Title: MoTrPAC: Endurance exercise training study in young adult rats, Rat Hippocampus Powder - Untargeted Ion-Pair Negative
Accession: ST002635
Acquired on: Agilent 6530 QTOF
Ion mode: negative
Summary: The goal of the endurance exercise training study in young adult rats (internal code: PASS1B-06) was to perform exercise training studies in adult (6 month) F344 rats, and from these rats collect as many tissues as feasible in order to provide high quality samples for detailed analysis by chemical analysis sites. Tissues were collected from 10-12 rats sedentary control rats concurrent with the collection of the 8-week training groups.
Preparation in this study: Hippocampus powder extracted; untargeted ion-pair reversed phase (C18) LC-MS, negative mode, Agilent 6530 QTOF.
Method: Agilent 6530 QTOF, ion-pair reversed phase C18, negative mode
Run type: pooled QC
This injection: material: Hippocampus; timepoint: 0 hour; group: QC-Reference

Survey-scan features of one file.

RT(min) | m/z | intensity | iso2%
14.50 | 1191.039 | 1.2e3 | -
14.50 | 1010.038 | 1.1e3 | -
14.50 | 542.309 | 1.1e3 | -
14.50 | 1173.038 | 1.0e3 | -
14.50 | 999.030 | 9.2e2 | -
14.50 | 944.029 | 9.0e2 | -
14.50 | 916.025 | 8.7e2 | -
14.50 | 877.009 | 6.5e2 | -
14.52 | 401.899 | 2.1e3 | -
14.52 | 1114.028 | 1.8e3 | -
14.52 | 1050.037 | 1.7e3 | -
14.52 | 231.942 | 1.7e3 | -
14.52 | 1040.037 | 1.6e3 | -
14.52 | 953.038 | 1.5e3 | -
14.52 | 1136.044 | 1.5e3 | -
14.52 | 1078.041 | 1.5e3 | -
14.52 | 1026.029 | 1.5e3 | 76
14.52 | 1150.041 | 1.5e3 | 95
14.52 | 1117.040 | 1.5e3 | -
14.52 | 952.021 | 1.4e3 | -
14.52 | 1046.040 | 1.4e3 | -
14.52 | 1008.025 | 1.4e3 | -
14.52 | 1105.033 | 1.3e3 | -
14.52 | 1022.045 | 1.3e3 | -
14.52 | 1187.047 | 1.2e3 | -
14.52 | 962.027 | 1.2e3 | -
14.52 | 1017.022 | 1.2e3 | -
14.52 | 978.030 | 1.1e3 | -
14.52 | 868.061 | 1.1e3 | -
14.52 | 1183.044 | 1.1e3 | -
14.52 | 1091.022 | 1.1e3 | -
14.52 | 472.264 | 1.1e3 | -
14.52 | 1034.031 | 1.1e3 | -
14.52 | 1103.041 | 1.1e3 | -
14.52 | 472.004 | 1.0e3 | -
14.52 | 986.028 | 1.0e3 | -
14.52 | 327.194 | 9.6e2 | -
14.52 | 115.920 | 9.2e2 | -
14.52 | 407.264 | 8.8e2 | -
14.52 | 946.016 | 8.3e2 | -
14.52 | 910.999 | 7.2e2 | -
14.53 | 1062.033 | 1.9e3 | -
14.53 | 1162.042 | 1.6e3 | -
14.53 | 1074.035 | 1.4e3 | -
14.53 | 1112.054 | 1.4e3 | -
14.53 | 497.313 | 1.4e3 | -
14.53 | 603.314 | 1.4e3 | -
14.53 | 982.026 | 1.3e3 | -
14.53 | 1158.043 | 1.3e3 | -
14.53 | 886.038 | 1.2e3 | -
14.53 | 988.029 | 1.2e3 | -
14.53 | 1104.051 | 1.2e3 | -
14.53 | 112.986 | 9.8e2 | -
14.53 | 1107.038 | 9.4e2 | -
14.53 | 894.016 | 9.3e2 | -
14.53 | 916.012 | 7.9e2 | -
14.53 | 1015.036 | 7.6e2 | -
14.53 | 585.346 | 7.2e2 | -
14.53 | 1056.193 | 7.0e2 | -
14.53 | 931.010 | 6.4e2 | -
14.53 | 951.023 | 5.9e2 | -
14.55 | 391.299 | 5.8e2 | -
14.57 | 468.284 | 2.1e3 | -
14.57 | 1186.055 | 1.8e3 | -
14.57 | 1066.047 | 1.6e3 | -
14.57 | 1122.035 | 1.6e3 | -
14.57 | 1184.035 | 1.5e3 | -
14.57 | 1170.042 | 1.5e3 | -
14.57 | 1056.038 | 1.3e3 | -
14.57 | 1110.038 | 1.3e3 | -
14.57 | 1182.036 | 1.2e3 | -
14.57 | 611.380 | 1.2e3 | -
14.57 | 481.301 | 1.2e3 | -
14.57 | 1177.051 | 1.0e3 | -
14.57 | 972.023 | 1.0e3 | -
14.57 | 1109.032 | 9.6e2 | -
14.57 | 960.049 | 9.3e2 | -
14.57 | 938.019 | 8.7e2 | -
14.57 | 1011.033 | 8.7e2 | -
14.57 | 924.017 | 8.2e2 | -
14.57 | 934.029 | 8.1e2 | -
14.57 | 940.018 | 7.6e2 | -
14.57 | 945.021 | 6.2e2 | -
14.58 | 1142.042 | 1.9e3 | -
14.58 | 1178.041 | 1.7e3 | -
14.58 | 1120.041 | 1.6e3 | -
14.58 | 1154.035 | 1.5e3 | -
14.58 | 1166.045 | 1.4e3 | -
14.58 | 574.307 | 1.2e3 | -
14.58 | 1063.024 | 1.1e3 | -
14.58 | 1025.019 | 1.1e3 | -
14.58 | 966.023 | 1.1e3 | -
14.58 | 631.310 | 1.1e3 | -
14.58 | 930.032 | 9.6e2 | -
14.58 | 970.021 | 9.3e2 | -
14.60 | 822.034 | 2.0e3 | -
14.60 | 374.164 | 1.5e3 | -
14.60 | 1146.042 | 1.4e3 | -
14.60 | 1014.019 | 1.1e3 | -
14.60 | 279.163 | 1.0e3 | -
14.60 | 1006.020 | 9.7e2 | -
14.60 | 554.007 | 8.5e2 | -
14.62 | 754.523 | 1.9e3 | -
14.62 | 505.346 | 1.8e3 | -
14.62 | 1130.046 | 1.7e3 | -
14.62 | 1164.020 | 1.7e3 | -
14.62 | 647.327 | 1.4e3 | -
14.62 | 1134.041 | 1.2e3 | -
14.62 | 1162.029 | 1.2e3 | -
14.62 | 1004.022 | 1.2e3 | -
14.62 | 1161.950 | 1.1e3 | -
14.62 | 314.169 | 9.6e2 | -
14.62 | 1079.012 | 9.3e2 | -
14.62 | 697.280 | 8.6e2 | -
14.62 | 974.030 | 7.1e2 | -
14.63 | 994.014 | 1.2e3 | -
14.63 | 227.202 | 1.2e3 | -
14.63 | 1114.043 | 1.2e3 | -
14.63 | 563.126 | 1.0e3 | -
14.63 | 986.013 | 9.9e2 | -
14.63 | 1123.018 | 9.8e2 | -
14.63 | 1117.242 | 9.3e2 | -
14.63 | 1067.047 | 9.1e2 | -
14.63 | 1031.015 | 7.9e2 | -
14.63 | 1061.017 | 7.8e2 | -
14.63 | 782.263 | 6.8e2 | -
14.65 | 475.174 | 2.0e3 | -
14.65 | 353.201 | 1.6e3 | -
14.65 | 900.055 | 1.6e3 | -
14.65 | 1064.460 | 1.4e3 | -
14.65 | 607.378 | 1.4e3 | -
14.65 | 979.482 | 1.1e3 | -
14.65 | 557.177 | 1.0e3 | -
14.65 | 648.102 | 8.9e2 | -
14.65 | 1045.018 | 8.6e2 | -
14.65 | 1138.027 | 8.5e2 | -
14.65 | 968.011 | 8.4e2 | -
14.65 | 63.993 | 7.6e2 | -
14.65 | 1115.021 | 7.4e2 | -
14.65 | 644.338 | 7.1e2 | -
14.65 | 1022.031 | 6.9e2 | -
14.65 | 587.369 | 6.7e2 | -
14.65 | 891.999 | 6.6e2 | -
14.67 | 554.455 | 1.4e3 | -
14.67 | 642.154 | 1.3e3 | -
14.67 | 685.431 | 1.2e3 | -
14.67 | 1156.192 | 1.2e3 | -
14.67 | 591.182 | 1.2e3 | -
14.67 | 1078.028 | 1.1e3 | -
14.67 | 1091.040 | 1.0e3 | -
14.67 | 752.497 | 1.0e3 | -
14.67 | 1032.266 | 9.5e2 | -
14.67 | 601.424 | 8.5e2 | -
14.67 | 1001.031 | 8.3e2 | -
14.67 | 546.283 | 8.1e2 | -
14.67 | 1057.776 | 7.9e2 | -
14.67 | 1050.018 | 7.6e2 | -
14.67 | 638.982 | 6.7e2 | -
14.68 | 586.327 | 1.8e3 | -
14.68 | 491.320 | 1.7e3 | -
14.68 | 560.151 | 1.6e3 | -
14.68 | 1066.024 | 1.2e3 | -
14.68 | 1132.020 | 9.4e2 | -
14.68 | 1101.043 | 9.0e2 | -
14.68 | 1149.441 | 9.0e2 | -
14.68 | 618.296 | 8.1e2 | -
14.70 | 565.335 | 1.6e3 | -
14.70 | 527.325 | 1.5e3 | -
14.70 | 1188.033 | 1.1e3 | -
14.70 | 1114.027 | 1.1e3 | -
14.70 | 1084.028 | 9.8e2 | -
14.70 | 584.347 | 8.1e2 | -
14.70 | 1039.018 | 8.0e2 | -
14.70 | 639.182 | 6.3e2 | -
14.72 | 551.322 | 1.3e3 | -
14.72 | 1106.024 | 1.1e3 | -
14.72 | 998.020 | 6.6e2 | -
14.73 | 526.317 | 1.7e3 | -
14.73 | 874.222 | 1.7e3 | -
14.73 | 485.280 | 1.6e3 | -
14.73 | 402.296 | 9.9e2 | -
14.73 | 1094.026 | 9.3e2 | -
14.73 | 1077.020 | 9.2e2 | -
14.73 | 399.322 | 7.9e2 | -
14.73 | 600.335 | 7.4e2 | -
14.73 | 954.026 | 6.8e2 | -
14.73 | 805.627 | 6.6e2 | -
14.73 | 662.332 | 6.0e2 | -
14.75 | 789.246 | 1.7e3 | -
14.75 | 579.305 | 1.3e3 | -
14.75 | 595.292 | 1.3e3 | -
14.75 | 1004.008 | 1.1e3 | -
14.75 | 652.331 | 1.0e3 | -
14.75 | 701.291 | 9.4e2 | -
14.75 | 869.564 | 7.7e2 | -
14.75 | 585.346 | 7.4e2 | -
14.75 | 556.981 | 7.4e2 | -
14.75 | 1084.008 | 7.1e2 | -
14.75 | 1129.157 | 6.7e2 | -
14.77 | 667.625 | 2.1e3 | -
